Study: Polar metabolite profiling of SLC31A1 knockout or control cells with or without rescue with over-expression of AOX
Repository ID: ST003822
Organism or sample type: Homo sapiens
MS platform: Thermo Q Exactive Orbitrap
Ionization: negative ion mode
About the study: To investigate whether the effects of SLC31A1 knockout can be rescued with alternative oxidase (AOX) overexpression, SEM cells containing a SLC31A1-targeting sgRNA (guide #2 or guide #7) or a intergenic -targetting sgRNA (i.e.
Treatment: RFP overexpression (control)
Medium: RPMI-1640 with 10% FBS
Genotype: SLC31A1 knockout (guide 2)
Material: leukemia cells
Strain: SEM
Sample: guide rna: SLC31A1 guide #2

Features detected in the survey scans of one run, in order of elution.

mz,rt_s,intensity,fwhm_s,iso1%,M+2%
546.959,489,9.9e4,9,-,-
469.084,489,9.6e4,9,-,-
403.063,489,9.3e4,9,-,-
276.988,489,9.3e4,5,-,-
297.048,489,8.5e4,5,-,-
409.043,489,8.0e4,14,-,-
378.074,489,7.9e4,9,-,-
353.994,489,7.8e4,5,-,-
139.985,491,1.3e6,15,-,-
135.035,491,7.9e5,15,-,-
351.038,491,3.9e5,11,-,-
100.040,491,3.2e5,18,-,-
358.040,491,2.3e5,12,-,-
325.042,491,2.0e5,6,-,-
276.073,491,1.4e5,5,-,-
487.095,491,1.3e5,5,-,-
664.120,491,1.3e5,9,-,-
333.028,491,1.1e5,5,-,-
366.075,491,9.7e4,8,-,-
248.078,491,9.6e4,5,-,-
305.033,491,9.4e4,6,-,-
324.048,491,7.3e4,5,-,-
373.079,492,7.4e5,24,-,-
135.037,492,3.4e5,12,-,-
253.057,492,3.0e5,17,-,-
141.019,492,2.8e5,35,-,-
320.063,492,1.7e5,17,-,-
333.063,492,1.2e5,5,-,-
433.062,492,1.1e5,5,-,-
157.087,492,1.1e5,6,-,-
418.996,492,1.0e5,5,-,-
397.100,492,9.7e4,5,-,-
305.052,493,9.6e5,18,-,-
563.950,493,8.8e4,15,29,-
350.042,493,7.3e4,11,-,-
135.025,494,8.2e5,6,-,-
327.057,494,3.7e5,15,-,-
283.265,494,2.4e5,9,-,-
158.994,494,1.7e5,18,-,-
226.018,494,1.6e5,18,8,-
291.052,494,1.2e5,11,-,-
367.089,494,1.1e5,18,-,-
277.145,494,9.9e4,20,-,-
381.031,494,9.9e4,5,-,-
357.068,494,8.0e4,3,-,-
366.971,494,7.6e4,5,-,-
151.004,495,8.1e5,17,-,-
145.063,495,6.9e5,11,-,-
267.072,495,2.2e5,11,-,-
141.980,495,1.7e5,9,-,-
88.012,495,1.5e5,12,-,-
225.041,495,9.6e4,5,-,-
431.064,495,7.9e4,6,-,-
266.999,495,7.1e4,8,-,-
155.001,497,1.1e6,52,-,-
134.988,497,3.8e5,12,-,-
307.031,497,1.9e5,11,-,-
162.970,497,1.3e5,6,-,-
407.064,497,1.1e5,5,-,-
173.046,497,1.1e5,9,-,-
403.070,497,9.9e4,6,-,-
309.083,498,8.1e4,6,-,-
169.014,498,1.6e6,17,-,-
71.014,498,1.5e6,5,-,-
145.022,498,6.2e5,15,-,-
232.055,498,4.1e5,11,-,-
123.009,498,2.5e5,18,-,-
230.067,498,1.4e5,5,-,-
361.041,498,1.2e5,12,-,-
375.076,498,1.2e5,11,-,-
321.028,498,1.1e5,6,-,-
109.041,498,1.0e5,17,-,-
421.081,498,9.1e4,6,-,-
229.960,498,7.6e4,5,-,-
325.999,498,7.2e4,5,-,-
145.020,500,1.4e6,18,-,-
125.024,500,3.5e5,36,-,-
135.072,500,3.3e5,12,-,-
264.073,500,2.7e5,9,-,-
155.035,500,2.6e5,26,-,-
166.999,500,2.1e5,11,-,-
279.072,500,2.1e5,24,-,-
593.101,500,1.8e5,9,-,-
363.094,500,1.8e5,33,-,-
199.171,500,1.5e5,8,-,-
292.068,500,1.4e5,15,-,-
166.054,500,1.4e5,18,-,-
116.983,500,1.3e5,12,-,-
239.004,500,1.3e5,8,-,-
369.004,500,1.3e5,5,-,-
369.013,500,1.2e5,14,-,-
248.078,500,1.1e5,5,-,-
170.018,500,1.1e5,11,-,-
303.050,500,1.1e5,5,-,-
275.014,500,1.1e5,5,-,-
138.986,500,9.7e4,8,-,-
495.080,500,9.5e4,12,-,-
105.008,500,7.3e4,8,-,-
237.062,501,7.9e5,29,-,-
145.032,501,2.4e5,6,-,-
351.075,501,2.3e5,8,-,-
201.052,501,2.1e5,17,-,-
171.139,501,1.8e5,14,-,-
183.000,501,1.7e5,29,-,-
215.056,501,1.6e5,12,-,-
144.999,501,1.4e5,6,-,-
118.030,501,1.3e5,11,-,-
262.057,501,1.2e5,5,-,-
459.101,501,9.0e4,8,-,-
356.056,501,8.7e4,5,-,-
230.987,501,7.7e4,11,-,-
112.988,503,6.5e5,24,-,-
463.110,503,1.5e5,19,-,-
228.010,503,1.5e5,16,-,-
135.056,503,1.4e5,8,-,-
238.065,503,1.0e5,8,-,-
143.071,503,9.9e4,8,-,-
251.077,503,8.8e4,5,-,-
86.025,503,8.7e4,8,-,-
371.065,503,7.6e4,5,-,-
336.064,504,1.1e6,15,-,-
369.085,504,4.4e5,13,-,-
353.054,504,4.2e5,36,-,-
371.020,504,3.2e5,18,12,-
72.993,504,3.0e5,12,-,-
233.067,504,2.0e5,15,-,-
88.012,504,1.7e5,16,-,-
352.057,504,1.6e5,3,-,-
293.069,504,1.5e5,3,-,-
221.067,504,1.4e5,9,-,-
411.098,504,1.3e5,26,-,-
153.031,504,1.3e5,18,-,-
349.059,504,1.2e5,24,-,-
171.066,504,1.2e5,6,-,-
222.992,504,1.1e5,3,-,-
269.030,504,1.1e5,9,-,-
325.024,504,9.2e4,5,-,-
350.042,504,9.2e4,5,-,-
343.034,504,8.7e4,11,-,-
377.054,504,8.0e4,3,-,-
321.065,504,7.9e4,5,-,-
97.029,504,7.9e4,6,-,-
353.018,504,7.9e4,3,-,-
403.090,504,7.6e4,6,-,-
382.983,504,7.6e4,5,-,-
246.062,504,7.3e4,8,-,-
308.099,506,3.7e5,14,-,-
231.062,506,3.1e5,15,-,-
137.025,506,2.6e5,27,-,-
201.982,506,2.1e5,30,-,-
136.040,506,2.0e5,30,-,-
145.002,506,2.0e5,11,-,-
164.982,506,1.5e5,11,-,-
90.028,506,1.4e5,11,-,-
144.002,506,1.3e5,12,-,-
289.057,506,1.3e5,13,-,-
303.466,506,1.1e5,15,-,-
118.051,507,7.1e5,12,-,-
168.013,507,6.8e5,14,-,-
353.071,507,5.7e5,9,13,-
144.968,507,5.4e5,13,-,-
145.062,507,4.8e5,13,-,-
213.982,507,4.2e5,39,-,-
333.046,507,3.8e5,19,-,-
248.974,507,2.4e5,14,-,-
329.073,507,2.2e5,8,-,-
255.992,507,2.1e5,4,-,-
74.025,507,2.1e5,32,-,-
207.051,507,2.0e5,24,-,-
116.035,507,1.7e5,27,-,-
111.020,507,1.4e5,22,-,-
368.090,507,1.1e5,13,-,-
96.009,507,9.8e4,15,-,-
344.980,507,9.7e4,4,-,-
375.079,507,9.3e4,4,-,-
304.066,507,8.4e4,4,-,-
234.062,509,2.3e5,32,-,-
203.020,509,1.4e6,14,-,-
357.068,509,5.5e5,13,14,-
331.088,509,4.5e5,10,-,-
193.036,509,2.5e5,19,-,-
110.025,509,2.4e5,32,-,-
196.055,509,2.1e5,12,-,-
120.999,509,1.8e5,32,-,-
129.056,509,1.6e5,21,-,-
114.056,509,1.6e5,14,-,-
199.991,509,1.4e5,21,-,-
223.000,509,1.4e5,6,-,-
355.034,509,1.4e5,9,10,-
268.018,509,9.3e4,12,-,-
423.115,509,8.0e4,4,-,-
269.014,510,1.8e5,15,-,-
291.072,510,7.4e5,30,-,-
145.023,510,4.0e5,13,-,-
95.980,510,2.9e5,33,-,-
123.062,510,2.4e5,12,-,-
373.045,510,2.3e5,9,-,-
187.023,510,1.8e5,12,-,-
212.003,510,1.8e5,32,-,-
319.031,510,1.5e5,17,-,-
